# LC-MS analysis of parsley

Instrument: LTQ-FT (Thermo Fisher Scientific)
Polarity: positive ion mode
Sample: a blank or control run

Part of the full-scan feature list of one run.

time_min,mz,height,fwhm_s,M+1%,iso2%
103.08,718.547,4.7e3,13,-,-
103.11,497.237,8.3e3,71,-,-
103.11,483.257,8.1e3,86,-,-
103.11,506.333,7.9e3,42,-,-
103.11,532.312,6.0e3,49,-,-
103.11,613.321,5.8e3,26,-,-
103.11,728.531,5.4e3,17,-,-
103.11,467.262,5.1e3,34,-,-
103.11,626.572,5.0e3,36,-,-
103.11,632.350,4.3e3,17,-,-
103.15,585.288,6.4e3,70,-,-
103.15,668.620,5.5e3,28,-,-
103.15,688.501,4.9e3,19,-,-
103.15,486.379,4.1e3,38,-,-
103.19,530.442,8.1e3,89,-,-
103.19,840.145,7.8e3,306,-,-
103.19,448.260,7.8e3,189,-,-
103.19,592.333,7.5e3,22,-,-
103.19,620.365,7.5e3,121,-,-
103.19,481.241,7.4e3,30,-,-
103.19,541.299,7.3e3,107,-,-
103.19,745.540,6.7e3,123,-,-
103.19,581.551,6.7e3,26,-,-
103.19,457.241,6.7e3,129,-,-
103.19,1370.389,6.6e3,30,-,-
103.19,712.610,6.5e3,28,-,-
103.19,513.268,6.4e3,78,-,-
103.19,752.564,5.4e3,15,-,-
103.19,660.506,5.3e3,44,-,-
103.19,484.400,5.2e3,30,-,-
103.19,574.432,5.1e3,15,-,-
103.23,614.464,7.5e3,34,-,-
103.23,425.215,6.3e3,53,-,-
103.23,554.318,6.1e3,32,-,-
103.23,570.437,5.9e3,148,-,-
103.23,532.348,5.7e3,69,-,-
103.23,682.635,4.7e3,26,-,-
103.23,666.408,4.5e3,17,-,-
103.26,640.588,8.0e3,13,-,-
103.26,658.526,7.4e3,45,-,-
103.26,584.328,6.7e3,34,-,-
103.26,408.259,6.6e3,44,-,-
103.26,632.438,6.1e3,15,-,-
103.26,440.301,6.1e3,8,-,-
103.26,522.328,5.8e3,40,-,-
103.26,740.641,5.5e3,15,-,-
103.26,698.630,4.8e3,36,-,-
103.26,550.287,4.8e3,15,-,-
103.26,612.323,4.7e3,17,-,-
103.26,578.354,4.6e3,24,-,-
103.26,635.450,4.2e3,18,-,-
103.30,450.506,8.0e3,297,-,-
103.30,315.714,7.3e3,20,-,-
103.30,548.344,7.3e3,60,-,-
103.30,500.271,6.4e3,47,-,-
103.30,613.864,5.8e3,24,-,-
103.30,381.188,4.6e3,20,-,-
103.30,450.224,4.5e3,32,-,-
103.30,500.396,4.1e3,18,-,-
103.33,381.034,9.5e3,18,-,-
103.33,424.999,8.9e3,26,-,-
103.33,455.226,8.7e3,32,-,-
103.33,538.163,8.3e3,34,-,-
103.33,334.851,8.3e3,50,-,-
103.33,406.244,8.1e3,93,-,-
103.33,398.239,7.6e3,89,-,-
103.33,540.302,7.5e3,30,-,-
103.33,476.286,7.4e3,41,-,-
103.33,558.313,7.3e3,91,-,-
103.33,622.380,7.2e3,122,-,-
103.33,612.484,6.0e3,119,-,-
103.33,639.557,5.7e3,13,-,-
103.33,588.484,5.1e3,28,-,-
103.33,329.157,4.8e3,24,-,-
103.37,1112.986,7.2e3,10,-,-
103.37,514.447,6.9e3,78,-,-
103.37,546.312,6.5e3,36,-,-
103.37,516.354,6.5e3,34,-,-
103.37,461.361,6.4e3,28,-,-
103.37,564.279,5.9e3,28,-,-
103.37,348.202,5.7e3,24,-,-
103.37,388.233,5.4e3,89,-,-
103.37,390.213,5.3e3,41,-,-
103.37,482.296,5.0e3,34,-,-
103.37,404.228,4.2e3,34,-,-
103.40,850.006,8.8e3,17,-,-
103.40,638.375,7.6e3,44,-,-
103.40,451.072,6.6e3,38,-,-
103.40,588.447,5.9e3,99,-,-
103.40,399.199,5.8e3,37,-,-
103.40,481.779,5.6e3,28,-,-
103.40,584.452,5.6e3,17,-,-
103.40,627.299,4.4e3,30,-,-
103.40,460.254,4.2e3,21,-,-
103.44,502.299,9.6e3,23,-,-
103.44,606.386,5.9e3,30,-,-
103.44,592.370,5.2e3,17,-,-
103.44,475.194,4.4e3,8,-,-
103.44,607.419,4.3e3,26,-,-
103.44,559.093,4.1e3,11,-,-
103.47,385.184,9.1e3,137,-,-
103.47,1296.366,6.3e3,72,-,-
103.47,539.284,6.1e3,28,-,-
103.47,559.887,5.8e3,34,-,-
103.47,587.304,5.4e3,85,-,-
103.47,577.407,4.3e3,19,-,-
103.51,504.317,8.2e3,216,-,-
103.51,672.542,5.6e3,30,-,-
103.51,624.558,4.9e3,23,-,-
103.51,474.270,4.5e3,30,-,-
103.54,454.265,8.4e3,34,-,-
103.54,272.191,6.4e3,32,-,-
103.54,558.437,6.1e3,40,-,-
103.54,556.297,5.6e3,34,-,-
103.54,700.536,4.9e3,32,-,-
103.54,378.249,4.3e3,23,-,-
103.58,381.044,9.2e3,76,-,-
103.58,336.202,7.2e3,104,-,-
103.58,404.264,6.6e3,41,-,-
103.58,526.323,6.1e3,23,-,-
103.58,474.306,6.0e3,37,-,-
103.58,408.259,5.7e3,21,-,-
103.58,561.413,5.5e3,23,-,-
103.58,750.988,5.5e3,13,-,-
103.58,533.381,5.4e3,13,-,-
103.58,497.273,5.1e3,43,-,-
103.58,488.286,5.1e3,21,-,-
103.58,334.852,4.8e3,11,-,-
103.58,642.459,4.7e3,34,-,-
103.62,667.608,8.7e3,36,-,-
103.62,789.290,8.4e3,25,-,-
103.62,920.822,8.0e3,9,-,-
103.62,626.500,6.7e3,146,-,-
103.62,425.008,6.0e3,47,-,-
103.62,522.328,5.6e3,44,-,-
103.62,620.400,4.8e3,17,-,-
103.65,482.425,9.0e3,121,-,-
103.65,409.257,7.8e3,11,-,-
103.65,473.236,7.5e3,57,-,-
103.65,957.126,6.7e3,42,-,-
103.65,578.318,6.6e3,34,-,-
103.65,572.490,6.4e3,42,-,-
103.65,562.359,5.7e3,19,-,-
103.65,536.344,5.7e3,17,-,-
103.65,686.521,5.4e3,25,-,-
103.65,574.469,5.4e3,23,-,-
103.65,517.594,4.6e3,19,-,-
103.69,462.306,7.2e3,55,-,-
103.69,590.354,6.5e3,68,-,-
103.69,656.583,6.0e3,36,-,-
103.69,496.312,6.0e3,8,-,-
103.69,686.558,5.7e3,32,-,-
103.69,571.310,5.0e3,23,-,-
103.69,684.505,4.6e3,17,-,-
103.72,381.051,9.6e3,15,-,-
103.72,334.863,9.1e3,8,-,-
103.72,415.194,6.7e3,53,-,-
103.72,591.424,6.2e3,13,-,-
103.72,647.449,6.0e3,34,-,-
103.72,502.338,5.6e3,17,-,-
103.72,640.355,5.6e3,34,-,-
103.72,533.257,5.5e3,55,-,-
103.72,665.462,4.5e3,13,-,-
103.72,558.401,4.3e3,19,-,-
103.72,625.319,4.2e3,11,-,-
103.76,656.511,9.2e3,46,-,-
103.76,694.497,8.8e3,128,-,-
103.76,480.461,8.4e3,19,-,-
103.76,374.303,8.0e3,19,-,-
103.76,650.038,6.8e3,13,-,-
103.76,374.217,6.6e3,27,-,-
103.76,630.495,6.1e3,74,-,-
103.76,490.265,6.1e3,21,-,-
103.76,613.924,5.3e3,11,-,-
103.79,502.289,9.1e3,15,-,-
103.79,502.302,9.0e3,19,-,-
103.79,434.275,8.2e3,40,-,-
103.79,586.344,7.3e3,25,-,-
103.79,362.218,7.2e3,28,-,-
103.79,660.506,6.4e3,49,-,-
103.79,571.273,6.1e3,13,-,-
103.79,586.432,5.7e3,25,-,-
103.79,598.469,5.3e3,23,-,-
103.79,518.297,5.1e3,36,-,-
103.79,538.323,5.0e3,19,-,-
103.79,576.374,5.0e3,21,-,-
103.79,396.223,4.7e3,32,-,-
103.79,618.386,4.4e3,17,-,-
103.79,518.333,4.3e3,21,-,-
103.79,542.406,4.2e3,15,-,-
103.83,483.256,7.1e3,51,-,-
103.83,1118.875,6.4e3,15,-,-
103.83,602.339,4.9e3,32,-,-
103.83,469.241,4.4e3,17,-,-
103.86,501.268,7.7e3,93,-,-
103.86,520.312,6.8e3,93,-,-
103.86,613.319,6.2e3,27,-,-
103.86,411.199,6.1e3,28,-,-
103.86,525.269,5.3e3,17,-,-
103.86,610.344,5.2e3,19,-,-
